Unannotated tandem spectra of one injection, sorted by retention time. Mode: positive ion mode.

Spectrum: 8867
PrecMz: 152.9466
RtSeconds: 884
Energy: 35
peakList:
  107.000: 1000
  102.021: 526
  108.044: 466
  130.016: 437
  80.049: 420

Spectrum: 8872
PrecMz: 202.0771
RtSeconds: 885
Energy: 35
peakList:
  202.077: 1000
  133.952: 38
  132.969: 36
  105.027: 35
  100.127: 35
  70.047: 34
  63.996: 33
  78.921: 31
  69.083: 31
  75.103: 29
  174.805: 29

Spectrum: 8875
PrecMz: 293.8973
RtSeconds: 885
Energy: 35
peakList:
  202.037: 1000
  193.141: 973
  102.133: 928
  212.021: 923
  114.020: 880
  102.129: 879

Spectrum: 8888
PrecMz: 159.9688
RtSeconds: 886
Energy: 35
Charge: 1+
peakList:
  92.052: 1000
  93.036: 674
  148.126: 561
  104.025: 411

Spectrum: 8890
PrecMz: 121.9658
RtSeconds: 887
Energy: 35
peakList:
  94.065: 1000
  62.929: 949
  79.932: 602
  93.057: 592
  95.860: 521

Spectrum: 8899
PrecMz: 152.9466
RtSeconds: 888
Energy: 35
peakList:
  107.000: 1000
  102.021: 922
  108.044: 844
  130.016: 713
  135.920: 544
  53.006: 503
  149.012: 469

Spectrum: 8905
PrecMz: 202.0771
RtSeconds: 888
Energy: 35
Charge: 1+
peakList:
  202.077: 1000
  102.091: 46
  195.086: 38
  193.014: 37
  54.937: 33

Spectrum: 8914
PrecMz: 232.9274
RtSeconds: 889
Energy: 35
peakList:
  169.987: 1000
  197.162: 910
  103.118: 880
  171.210: 877
  169.175: 857
  72.957: 804

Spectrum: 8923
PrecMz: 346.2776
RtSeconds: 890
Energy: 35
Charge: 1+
peakList:
  304.229: 1000
  93.036: 850
  75.026: 465
  117.073: 335
  152.161: 114
  107.848: 100
  226.179: 99
  289.911: 97
  101.021: 94
  76.898: 92
  286.219: 92

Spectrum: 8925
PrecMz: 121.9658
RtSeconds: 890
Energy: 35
peakList:
  93.057: 1000
  94.065: 828
  58.057: 455
  58.024: 452
  57.935: 443

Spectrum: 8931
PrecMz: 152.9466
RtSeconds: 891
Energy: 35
peakList:
  107.000: 1000
  115.900: 952
  127.149: 922
  96.092: 880
  130.016: 859
  87.039: 815
  150.897: 757

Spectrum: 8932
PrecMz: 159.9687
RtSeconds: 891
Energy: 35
peakList:
  93.036: 1000
  92.052: 702
  75.026: 348
  56.891: 293
  60.888: 282

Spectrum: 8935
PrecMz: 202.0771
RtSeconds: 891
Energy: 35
peakList:
  202.077: 1000
  126.951: 44
  122.985: 38
  92.899: 34
  102.091: 31

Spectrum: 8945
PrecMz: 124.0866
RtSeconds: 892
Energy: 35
peakList:
  112.039: 1000
  124.086: 797

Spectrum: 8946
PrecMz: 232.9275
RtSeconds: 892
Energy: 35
peakList:
  173.459: 1000
  173.587: 196
  92.898: 193
  53.625: 179
  163.274: 175
  97.318: 169
  62.413: 165
  75.111: 157

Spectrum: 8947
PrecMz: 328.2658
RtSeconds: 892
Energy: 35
peakList:
  98.984: 1000
  93.036: 628
  75.026: 285
  117.073: 272
  89.059: 128
  239.254: 103
  78.044: 99
  76.093: 94
  62.047: 87

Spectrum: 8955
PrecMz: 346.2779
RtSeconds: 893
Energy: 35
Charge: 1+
peakList:
  304.229: 1000
  93.036: 979
  117.072: 379
  75.026: 339
  116.052: 145
  337.689: 108
  125.993: 105
  139.851: 104
  177.048: 100
  309.757: 98
  221.867: 94

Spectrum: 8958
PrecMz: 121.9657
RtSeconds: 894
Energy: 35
peakList:
  93.057: 1000
  105.070: 790
  94.064: 677
  55.004: 656

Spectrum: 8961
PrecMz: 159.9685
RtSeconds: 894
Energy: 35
peakList:
  92.052: 1000
  93.036: 584
  136.042: 514
  116.991: 378
  86.943: 320

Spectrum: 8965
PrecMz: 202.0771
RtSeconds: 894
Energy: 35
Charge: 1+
peakList:
  202.077: 1000
  102.091: 60
  54.914: 32
  160.143: 32
  106.026: 30
  161.146: 29
  171.106: 27

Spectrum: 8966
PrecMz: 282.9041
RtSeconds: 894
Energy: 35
peakList:
  89.059: 1000
  176.938: 518
  133.085: 500
  216.909: 454
  173.913: 436
  122.977: 428
  249.144: 427
  149.095: 426
  104.042: 406

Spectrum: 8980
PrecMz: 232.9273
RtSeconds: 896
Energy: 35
peakList:
  173.461: 1000
  103.176: 246
  89.420: 236
  83.605: 235
  139.667: 234
  53.670: 230
  92.882: 227
  156.371: 227
  61.111: 226
  142.512: 221
  87.694: 221
  141.358: 216
  179.578: 211
  110.943: 205
  219.543: 204
  62.591: 196
  68.626: 196
  59.572: 195

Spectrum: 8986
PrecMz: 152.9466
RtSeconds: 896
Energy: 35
peakList:
  107.000: 1000
  130.016: 779
  102.021: 561
  110.069: 357
  57.990: 314
  140.159: 313

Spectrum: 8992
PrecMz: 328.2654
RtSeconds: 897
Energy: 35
peakList:
  98.984: 1000
  93.036: 818
  75.026: 470
  117.073: 429
  89.059: 182
  232.828: 174
  123.092: 151
  182.105: 148
  201.174: 144

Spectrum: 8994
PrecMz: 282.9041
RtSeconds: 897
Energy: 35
peakList:
  89.059: 1000
  250.937: 616
  149.096: 448
  133.085: 408
  266.110: 392
  114.961: 378
  104.873: 359
  112.903: 323

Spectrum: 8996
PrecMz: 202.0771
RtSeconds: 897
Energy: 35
peakList:
  202.077: 1000
  148.006: 45
  58.008: 42
  102.091: 39
  52.031: 39
  77.961: 37

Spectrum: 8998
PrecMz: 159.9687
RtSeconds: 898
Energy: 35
peakList:
  93.036: 1000
  92.052: 814
  136.042: 734
  130.974: 430
  57.966: 421
  81.082: 403
  67.928: 403
  63.006: 362
  62.898: 332

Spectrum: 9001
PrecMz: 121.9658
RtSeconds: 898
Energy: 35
peakList:
  94.065: 1000
  93.057: 860
  62.929: 750
  80.049: 606
  98.864: 589
  87.122: 524

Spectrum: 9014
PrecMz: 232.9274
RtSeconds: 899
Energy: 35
peakList:
  62.064: 1000
  99.058: 991
  196.838: 843
  228.159: 842
  209.259: 806
  149.059: 799

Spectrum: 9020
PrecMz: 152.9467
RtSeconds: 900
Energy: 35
peakList:
  130.016: 1000
  102.022: 874
  107.000: 747
  67.924: 502

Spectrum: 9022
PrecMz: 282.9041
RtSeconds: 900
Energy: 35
peakList:
  89.059: 1000
  63.014: 442
  113.957: 413

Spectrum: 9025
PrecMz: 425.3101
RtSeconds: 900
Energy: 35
peakList:
  168.050: 1000
  150.903: 951
  349.353: 947
  215.135: 865

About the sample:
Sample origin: Homo sapiens
MS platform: Obitrap ID-X Tribrid
Decomposition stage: Skeletonised
Method: HILIC, positive ESI, metabolomics
Material: tibial bone
Time: 834 days post-mortem
Clinical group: deceased body donor
Title: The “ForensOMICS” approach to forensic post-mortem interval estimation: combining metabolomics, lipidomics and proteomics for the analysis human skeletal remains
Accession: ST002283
